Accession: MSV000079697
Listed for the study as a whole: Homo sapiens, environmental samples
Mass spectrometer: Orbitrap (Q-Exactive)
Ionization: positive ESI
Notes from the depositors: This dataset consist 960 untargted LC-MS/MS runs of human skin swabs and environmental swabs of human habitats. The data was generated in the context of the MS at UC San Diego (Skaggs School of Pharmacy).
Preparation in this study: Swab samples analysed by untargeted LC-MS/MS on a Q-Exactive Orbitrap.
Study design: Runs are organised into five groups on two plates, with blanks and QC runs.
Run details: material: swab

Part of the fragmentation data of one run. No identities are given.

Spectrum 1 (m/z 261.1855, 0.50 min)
> 116.0547 44
> 149.0232 475
> 150.0924 43
> 152.9407 39
> 205.1248 52
> 261.1848 999

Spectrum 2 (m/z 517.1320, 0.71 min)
> 84.0821 31
> 86.0978 109
> 97.0294 19
> 109.9232 26
> 116.0720 28
> 120.0818 36
> 129.1032 43
> 132.1031 25
> 167.0721 26
> 186.1260 27
> 189.1262 33
> 198.0885 19
> 233.1534 20
> 517.1314 999

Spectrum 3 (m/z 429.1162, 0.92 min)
> 84.0457 227
> 86.0977 377
> 110.0726 260
> 118.0867 410
> 169.1355 220
> 176.0836 250
> 183.1130 999
> 201.1259 133
> 202.1458 130
> 203.0250 330
> 203.1042 133
> 217.0769 130
> 221.1029 451
> 229.1186 888
> 249.0982 468
> 255.0472 275
> 273.0555 128
> 283.0373 796
> 383.0955 272
> 410.1698 170
> 411.0917 453
> 429.1163 929

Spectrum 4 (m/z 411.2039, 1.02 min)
> 84.0456 19
> 86.0977 17
> 118.0877 26
> 120.0811 30
> 125.0964 38
> 136.0757 45
> 143.1068 34
> 182.0827 14
> 183.0992 999
> 184.1026 102
> 229.1190 53
> 251.0163 20
> 251.1011 29
> 269.1028 21
> 281.1386 24
> 309.1337 21
> 323.1510 27
> 375.1759 46
> 376.1852 18
> 393.1879 120
> 394.1912 50
> 395.1922 21

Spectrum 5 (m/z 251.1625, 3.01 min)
> 81.0704 108
> 85.0653 97
> 93.0704 119
> 95.0495 90
> 95.0859 110
> 99.0445 147
> 105.0339 90
> 105.0702 98
> 107.0859 135
> 109.0651 126
> 109.1015 97
> 119.0858 96
> 123.0806 95
> 133.1013 114
> 135.0805 98
> 147.1169 114
> 175.1117 122
> 217.1222 116
> 229.0744 91
> 233.1532 105
> 235.1329 107
> 251.1617 999

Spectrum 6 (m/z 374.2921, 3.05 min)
> 93.0703 377
> 95.0860 437
> 97.0652 442
> 99.0445 999
> 107.0859 590
> 109.0651 495
> 109.1015 406
> 111.0806 361
> 119.0857 402
> 123.0807 573
> 125.0962 690
> 127.0755 499
> 127.1119 458
> 135.0805 432
> 143.1067 388
> 149.0961 434
> 153.0909 566
> 155.1067 576
> 193.1584 427
> 211.1327 920
> 275.2000 952
> 293.2154 801

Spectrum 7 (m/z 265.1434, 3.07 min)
> 93.0702 254
> 95.0496 361
> 99.0444 550
> 107.0858 301
> 109.0650 417
> 109.1015 263
> 111.0806 259
> 119.0857 260
> 121.0398 359
> 121.0648 280
> 121.1013 255
> 123.0805 331
> 135.0804 255
> 145.1010 271
> 149.0959 285
> 161.0961 274
> 205.1221 259
> 231.1378 280
> 247.1456 390
> 249.1154 323
> 249.1520 381
> 265.1467 999

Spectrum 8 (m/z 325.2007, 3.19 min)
> 81.0705 398
> 93.0703 421
> 95.0496 329
> 95.0860 544
> 97.0653 349
> 99.0445 752
> 107.0859 521
> 109.0651 520
> 109.1016 402
> 111.0808 332
> 119.0858 354
> 121.1014 378
> 123.0806 500
> 125.0963 510
> 133.1013 360
> 135.0805 378
> 137.0597 633
> 137.0961 336
> 163.0753 446
> 251.1618 371
> 289.1841 328
> 325.2037 999

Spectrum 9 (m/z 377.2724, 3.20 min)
> 81.0704 608
> 83.0497 574
> 85.0654 517
> 93.0703 728
> 95.0860 799
> 99.0445 840
> 107.0859 908
> 109.0651 791
> 109.1015 562
> 119.0857 528
> 121.1013 527
> 123.0806 560
> 125.0962 999
> 127.0755 471
> 127.1117 554
> 133.1012 575
> 135.0805 621
> 145.1012 517
> 149.0961 550
> 151.0391 696
> 155.1066 451
> 181.0495 721

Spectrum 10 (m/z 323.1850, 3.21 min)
> 81.0713 44
> 93.0714 49
> 95.0507 55
> 95.0871 57
> 97.0652 49
> 99.0456 98
> 107.0871 58
> 109.0651 65
> 111.0821 40
> 119.0873 43
> 123.0822 65
> 125.0978 54
> 133.1013 41
> 135.0824 50
> 137.0979 48
> 149.0961 40
> 151.1138 54
> 153.0931 53
> 181.0522 76
> 289.1847 39
> 305.1790 54
> 323.1823 999

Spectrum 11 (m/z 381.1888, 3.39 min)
> 81.0704 42
> 93.0704 51
> 95.0496 52
> 95.0860 51
> 97.0653 35
> 99.0444 87
> 107.0859 66
> 109.0651 58
> 109.1015 34
> 111.0807 46
> 121.1015 33
> 123.0806 54
> 125.0962 55
> 127.0754 33
> 133.1011 40
> 135.0806 39
> 137.0962 33
> 149.0961 48
> 151.0752 35
> 153.0911 47
> 165.0908 38
> 381.1861 999

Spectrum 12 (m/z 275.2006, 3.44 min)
> 81.0705 368
> 93.0703 316
> 95.0860 499
> 99.0445 282
> 105.0702 313
> 107.0859 500
> 109.0652 441
> 109.1016 322
> 119.0858 398
> 121.1013 474
> 123.0806 307
> 133.1012 439
> 135.0804 329
> 145.1012 294
> 147.1168 311
> 149.0962 385
> 149.1325 282
> 159.1167 276
> 176.0470 368
> 189.1273 999
> 249.0906 287
> 259.1116 287

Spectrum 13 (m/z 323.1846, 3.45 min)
> 76.0399 178
> 81.0705 190
> 93.0704 208
> 95.0497 159
> 95.0859 198
> 99.0445 279
> 107.0858 193
> 109.0651 257
> 119.0857 174
> 121.1013 172
> 123.0807 294
> 125.0962 182
> 133.1012 195
> 135.0804 320
> 145.1011 211
> 147.1169 177
> 149.0961 175
> 153.0910 178
> 161.1325 153
> 163.1117 153
> 231.1743 156
> 323.1826 999

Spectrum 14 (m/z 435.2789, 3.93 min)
> 81.0705 47
> 93.0704 62
> 95.0860 58
> 99.0445 70
> 107.0858 52
> 109.0651 48
> 121.0652 58
> 123.0806 56
> 125.0963 83
> 133.1014 40
> 135.0805 45
> 145.1009 40
> 149.0597 73
> 149.0961 43
> 153.0910 60
> 167.0701 73
> 177.0544 65
> 181.0495 56
> 181.0855 48
> 209.0804 85
> 377.2303 47
> 435.2782 999

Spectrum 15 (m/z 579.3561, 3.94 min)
> 93.0703 43
> 95.0498 45
> 95.0861 41
> 99.0446 44
> 107.0860 55
> 109.0662 46
> 109.1015 35
> 119.0860 36
> 123.0807 50
> 125.0962 86
> 135.0807 34
> 137.0601 36
> 149.0964 43
> 151.0751 34
> 167.0703 57
> 363.2145 38
> 379.2067 44
> 437.2531 40
> 463.2674 99
> 521.3099 58
> 561.3403 52
> 579.3518 999

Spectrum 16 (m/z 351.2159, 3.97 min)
> 81.0705 111
> 85.0653 85
> 93.0704 134
> 95.0496 85
> 95.0859 138
> 99.0445 130
> 107.0859 126
> 109.0651 114
> 109.1016 82
> 111.0807 79
> 119.0858 98
> 121.1015 110
> 123.0806 145
> 125.0962 101
> 133.1012 89
> 135.0806 93
> 149.0962 85
> 151.1117 82
> 183.1015 80
> 209.1170 105
> 333.2106 88
> 351.2143 999

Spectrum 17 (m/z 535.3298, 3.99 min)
> 81.0705 41
> 93.0704 39
> 95.0495 35
> 95.0860 46
> 99.0445 37
> 107.0859 59
> 109.0651 44
> 109.1015 40
> 123.0807 38
> 125.0963 72
> 133.1014 38
> 137.0598 58
> 149.0964 37
> 163.1118 35
> 309.1669 59
> 335.1831 44
> 379.2096 44
> 419.2445 44
> 477.2842 45
> 517.3179 49
> 519.3346 38
> 535.3282 999

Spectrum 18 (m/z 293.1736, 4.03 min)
> 81.0704 519
> 93.0704 697
> 95.0860 734
> 99.0444 725
> 99.0808 547
> 105.0702 504
> 107.0859 746
> 109.0650 481
> 109.1014 458
> 111.0808 451
> 119.0858 549
> 121.1014 496
> 123.0806 594
> 125.0963 492
> 127.1119 476
> 133.1012 512
> 135.0805 433
> 147.1169 519
> 149.0960 584
> 151.1117 396
> 275.2049 441
> 293.1776 999

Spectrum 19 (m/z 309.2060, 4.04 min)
> 81.0705 625
> 93.0703 738
> 95.0496 448
> 95.0860 706
> 99.0445 983
> 99.0808 528
> 105.0703 494
> 107.0859 864
> 109.0651 515
> 109.1016 547
> 119.0857 568
> 121.1013 549
> 123.0806 793
> 125.0962 778
> 127.1118 488
> 133.1012 516
> 135.0804 486
> 151.1118 501
> 163.1118 459
> 275.2047 450
> 291.2000 999
> 309.2093 654

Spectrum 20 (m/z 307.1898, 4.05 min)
> 81.0704 340
> 93.0703 319
> 95.0496 356
> 95.0860 398
> 99.0445 482
> 99.0809 311
> 107.0859 400
> 109.0651 374
> 119.0857 291
> 121.1014 273
> 123.0806 470
> 125.0963 346
> 133.1012 314
> 135.0804 304
> 137.0960 278
> 149.0960 327
> 161.0960 270
> 221.1171 264
> 273.1846 291
> 289.1842 360
> 291.1999 638
> 307.1937 999

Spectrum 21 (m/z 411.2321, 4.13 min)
> 81.0705 126
> 85.0654 98
> 93.0704 129
> 95.0860 140
> 97.0653 95
> 99.0445 183
> 107.0858 173
> 109.0651 129
> 109.1015 155
> 119.0857 118
> 121.1014 132
> 123.0806 166
> 125.0963 235
> 127.1120 129
> 133.1013 120
> 135.0806 95
> 149.0961 112
> 153.0909 97
> 155.1067 113
> 183.1015 96
> 195.0998 105
> 411.2348 999

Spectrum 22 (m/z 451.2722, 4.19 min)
> 81.0705 121
> 93.0704 147
> 95.0860 151
> 99.0446 159
> 107.0859 176
> 109.0651 108
> 109.1016 116
> 111.0806 86
> 119.0857 104
> 121.1012 88
> 123.0808 135
> 125.0963 168
> 137.0597 128
> 149.0961 91
> 163.1117 89
> 165.0910 117
> 183.1022 86
> 193.1210 90
> 227.1270 106
> 351.2143 116
> 433.2578 94
> 451.2728 999

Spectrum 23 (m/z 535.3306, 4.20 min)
> 81.0705 50
> 95.0496 47
> 95.0861 55
> 99.0446 53
> 107.0859 83
> 109.0651 61
> 109.1016 48
> 123.0806 62
> 125.0963 123
> 133.1011 52
> 135.0808 48
> 137.0598 47
> 149.0962 49
> 184.0734 79
> 189.1133 64
> 227.1268 49
> 335.1828 66
> 393.2262 48
> 419.2404 109
> 477.2837 80
> 517.3148 53
> 535.3276 999

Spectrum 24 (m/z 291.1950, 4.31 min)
> 81.0705 999
> 93.0703 742
> 95.0860 929
> 99.0444 763
> 99.0809 608
> 105.0702 639
> 107.0859 870
> 109.0651 978
> 109.1016 665
> 119.0857 749
> 121.1014 725
> 123.0807 831
> 127.1119 618
> 131.0872 571
> 133.1013 685
> 135.0804 805
> 145.1011 710
> 147.1167 589
> 149.0960 788
> 151.1118 642
> 273.1894 830
> 275.2047 825

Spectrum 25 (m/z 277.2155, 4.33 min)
> 81.0704 580
> 91.0547 500
> 93.0703 508
> 95.0860 673
> 105.0702 647
> 107.0495 381
> 107.0859 657
> 109.0651 481
> 109.1016 385
> 117.0701 455
> 119.0858 305
> 121.1013 693
> 123.0806 334
> 131.0493 999
> 132.0571 713
> 133.1012 305
> 135.1168 489
> 149.1324 445
> 171.1379 660
> 177.1638 476
> 233.1324 541
> 237.0909 383

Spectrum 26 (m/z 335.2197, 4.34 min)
> 81.0705 800
> 85.0653 483
> 93.0703 791
> 95.0860 999
> 99.0444 586
> 99.0808 485
> 107.0858 866
> 109.0651 685
> 109.1014 650
> 111.0807 538
> 119.0855 608
> 121.1012 590
> 123.0804 843
> 125.0962 818
> 127.0754 762
> 133.1011 628
> 135.0805 496
> 147.1186 448
> 149.0962 512
> 151.1118 793
> 317.2151 769
> 319.1989 439

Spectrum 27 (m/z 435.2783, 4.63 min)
> 81.0705 91
> 93.0703 97
> 95.0859 97
> 99.0445 97
> 105.0702 61
> 107.0860 116
> 109.0650 91
> 109.1015 90
> 111.0809 73
> 119.0858 72
> 121.1015 70
> 123.0804 74
> 125.0963 131
> 133.1012 73
> 137.0960 57
> 149.0962 64
> 151.1116 60
> 161.0961 60
> 163.1116 63
> 227.1267 73
> 377.2302 55
> 435.2761 999

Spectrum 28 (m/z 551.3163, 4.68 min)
> 81.0705 580
> 83.0497 462
> 93.0704 769
> 95.0497 544
> 95.0860 834
> 97.0653 449
> 97.1017 561
> 99.0445 714
> 105.0701 511
> 107.0859 839
> 109.0651 630
> 109.1014 685
> 123.0807 694
> 125.0963 999
> 133.1013 482
> 135.0806 457
> 145.1010 457
> 149.0964 497
> 165.0906 557
> 189.1145 456
> 193.1208 619
> 227.1270 729

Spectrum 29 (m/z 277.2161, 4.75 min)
> 79.0548 333
> 81.0704 915
> 91.0547 476
> 93.0703 818
> 95.0859 999
> 99.0809 401
> 105.0702 752
> 107.0858 792
> 109.0651 513
> 109.1014 601
> 117.0700 315
> 119.0857 534
> 121.1013 700
> 133.1012 475
> 135.1167 590
> 145.1010 324
> 147.1170 438
> 149.0231 393
> 149.1325 462
> 151.1116 380
> 163.1117 320
> 233.1329 402

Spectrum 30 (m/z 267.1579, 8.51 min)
> 81.0710 72
> 84.9608 55
> 93.0710 67
> 95.0866 78
> 99.0456 213
> 107.0868 50
> 121.0663 54
> 121.1023 57
> 125.0608 65
> 135.0820 56
> 145.1026 57
> 149.0974 70
> 188.8970 50
> 209.1192 185
> 216.8906 406
> 226.8763 46
> 231.1399 65
> 234.9048 155
> 244.8855 887
> 245.8903 159
> 249.1509 47
> 267.1563 999
